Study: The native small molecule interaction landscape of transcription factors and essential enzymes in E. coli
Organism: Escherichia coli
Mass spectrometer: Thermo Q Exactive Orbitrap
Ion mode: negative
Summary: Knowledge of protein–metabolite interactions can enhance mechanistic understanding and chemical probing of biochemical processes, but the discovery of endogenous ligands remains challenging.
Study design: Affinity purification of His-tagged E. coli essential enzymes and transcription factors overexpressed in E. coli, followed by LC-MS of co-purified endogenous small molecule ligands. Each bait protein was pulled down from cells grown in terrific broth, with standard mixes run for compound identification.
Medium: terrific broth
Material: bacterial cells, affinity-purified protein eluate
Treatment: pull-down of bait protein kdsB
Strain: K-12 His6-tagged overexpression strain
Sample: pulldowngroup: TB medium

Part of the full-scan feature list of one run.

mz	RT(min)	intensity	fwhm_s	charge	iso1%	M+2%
271.155	8.94	9.1e4	10	-	-	-
131.070	8.94	8.7e4	16	-	-	-
355.176	8.96	1.2e5	68	-	-	-
302.985	8.96	1.2e5	53	-	-	-
207.138	8.96	1.1e5	52	-	-	-
189.076	8.96	8.6e4	9	-	-	-
299.026	8.98	1.3e5	23	-	-	-
195.102	8.98	1.2e5	49	-	-	-
503.226	8.98	1.2e5	14	-	-	-
461.258	8.98	1.1e5	7	-	-	-
275.150	8.98	1.1e5	106	-	-	-
479.287	8.98	1.0e5	15	-	-	-
226.071	8.98	1.0e5	6	-	-	-
355.139	8.98	9.7e4	31	-	-	-
433.299	8.98	9.6e4	9	-	-	-
349.186	8.98	9.5e4	9	-	-	-
212.056	8.98	9.0e4	10	-	-	-
191.107	8.98	8.9e4	8	-	-	-
130.050	9.00	9.6e4	25	-	-	-
325.129	9.01	1.2e5	51	-	-	-
526.270	9.01	1.2e5	13	-	-	-
247.118	9.01	1.1e5	14	-	-	-
339.290	9.01	1.1e5	55	-	-	-
180.066	9.01	1.0e5	10	-	-	-
227.055	9.01	9.7e4	25	-	-	-
229.144	9.07	1.1e5	69	-	-	-
746.462	9.09	9.7e4	20	-	-	-
123.080	9.11	1.0e5	7	-	-	-
257.066	9.13	1.2e5	23	-	-	-
220.082	9.13	8.8e4	8	-	-	-
361.186	9.13	8.8e4	13	-	-	-
136.942	9.13	8.7e4	12	-	-	-
143.047	9.13	8.6e4	12	-	-	-
372.294	9.15	1.2e5	22	-	-	-
603.307	9.15	1.2e5	20	-	-	-
369.241	9.15	1.2e5	21	-	-	-
611.310	9.15	1.0e5	7	-	-	-
244.119	9.15	1.0e5	66	-	-	-
117.018	9.15	9.4e4	39	-	-	-
361.150	9.15	9.0e4	10	-	-	-
212.092	9.15	8.7e4	17	-	-	-
118.013	9.17	1.2e5	16	-	-	-
246.106	9.17	1.2e5	38	-	-	-
587.255	9.17	1.0e5	16	-	-	-
194.081	9.17	9.5e4	16	-	-	-
172.097	9.21	9.8e4	56	-	-	-
247.118	9.21	8.2e4	9	-	-	-
174.076	9.21	7.5e4	9	-	-	-
203.055	9.23	1.1e5	16	-	-	-
315.181	9.23	1.0e5	17	-	-	-
123.007	9.23	9.4e4	23	-	-	-
447.260	9.23	8.8e4	12	-	-	-
181.086	9.23	7.2e4	9	-	-	-
369.155	9.27	1.0e5	32	-	-	-
425.231	9.32	1.4e5	29	-	-	-
503.226	9.32	1.2e5	13	-	-	-
389.182	9.32	1.1e5	73	-	-	-
178.993	9.34	7.5e4	8	-	-	-
401.181	9.36	1.1e5	25	-	-	-
333.155	9.38	9.4e4	20	-	-	-
271.013	9.40	9.6e4	15	-	-	-
339.290	9.42	1.2e5	7	-	-	-
415.197	9.42	1.1e5	29	-	-	-
194.081	9.44	1.3e5	13	-	-	-
183.011	9.44	1.2e5	25	-	-	-
199.133	9.44	1.2e5	34	-	-	-
299.026	9.44	1.1e5	20	-	-	-
491.322	9.44	1.1e5	6	-	-	-
369.241	9.44	1.1e5	18	-	-	-
355.176	9.44	9.4e4	10	-	-	-
415.233	9.44	8.8e4	12	-	-	-
429.212	9.46	1.2e5	12	-	-	-
541.322	9.46	1.0e5	10	-	-	-
227.165	9.48	9.9e4	87	-	-	-
659.293	9.52	1.1e5	6	-	-	-
125.899	9.54	1.4e5	32	-	-	-
329.143	9.54	1.0e5	22	-	-	-
389.181	9.55	1.3e5	24	-	-	-
780.565	9.55	1.3e5	10	-	-	-
212.092	9.55	1.3e5	14	-	-	-
257.066	9.55	1.2e5	14	-	-	-
195.102	9.55	1.1e5	13	-	-	-
529.288	9.55	1.1e5	12	-	-	-
134.864	9.55	1.1e5	8	-	-	-
507.262	9.55	9.0e4	6	-	-	-
439.247	9.57	1.1e5	28	-	-	-
216.095	9.57	1.1e5	89	-	-	-
282.146	9.57	1.0e5	28	-	-	-
359.134	9.59	1.1e5	10	-	-	-
201.040	9.59	1.0e5	25	-	-	-
274.137	9.59	8.3e4	21	-	-	-
511.276	9.61	1.2e5	37	-	-	-
129.091	9.63	1.1e5	14	-	-	-
594.278	9.65	1.3e5	9	-	-	-
135.893	9.65	1.2e5	20	-	-	-
244.118	9.65	1.1e5	16	-	-	-
197.045	9.65	1.0e5	10	-	-	-
180.988	9.65	8.6e4	7	-	-	-
305.124	9.65	8.5e4	15	-	-	-
142.095	9.65	8.3e4	6	-	-	-
451.030	9.67	1.3e5	16	-	-	-
302.985	9.67	1.3e5	31	-	-	-
163.075	9.67	1.1e5	6	-	-	-
401.181	9.67	1.1e5	20	-	-	-
230.985	9.67	8.7e4	8	-	-	-
138.055	9.67	8.2e4	10	-	-	-
754.549	9.73	1.3e5	21	-	-	-
417.176	9.73	7.7e4	7	-	-	-
213.014	9.81	1.0e5	12	-	-	-
139.006	9.81	1.0e5	5	-	-	-
403.270	9.81	9.1e4	7	-	-	-
367.358	9.81	9.0e4	8	-	-	-
361.186	9.81	8.6e4	10	-	-	-
283.191	9.81	7.7e4	6	-	-	-
359.134	9.81	7.7e4	7	-	-	-
581.317	9.82	1.1e5	10	-	-	-
355.139	9.82	8.5e4	9	-	-	-
431.192	9.82	8.3e4	8	-	-	-
424.262	9.86	1.1e5	8	-	-	-
551.343	9.86	9.3e4	9	-	-	-
236.095	9.86	8.3e4	10	-	-	-
510.299	9.88	1.1e5	23	-	-	-
591.298	9.88	9.6e4	7	-	-	-
621.385	9.88	9.4e4	10	-	-	-
491.304	9.88	7.8e4	7	-	-	-
241.217	9.88	7.7e4	10	-	-	-
257.066	9.90	8.5e4	10	-	-	-
405.249	9.92	9.7e4	14	-	-	-
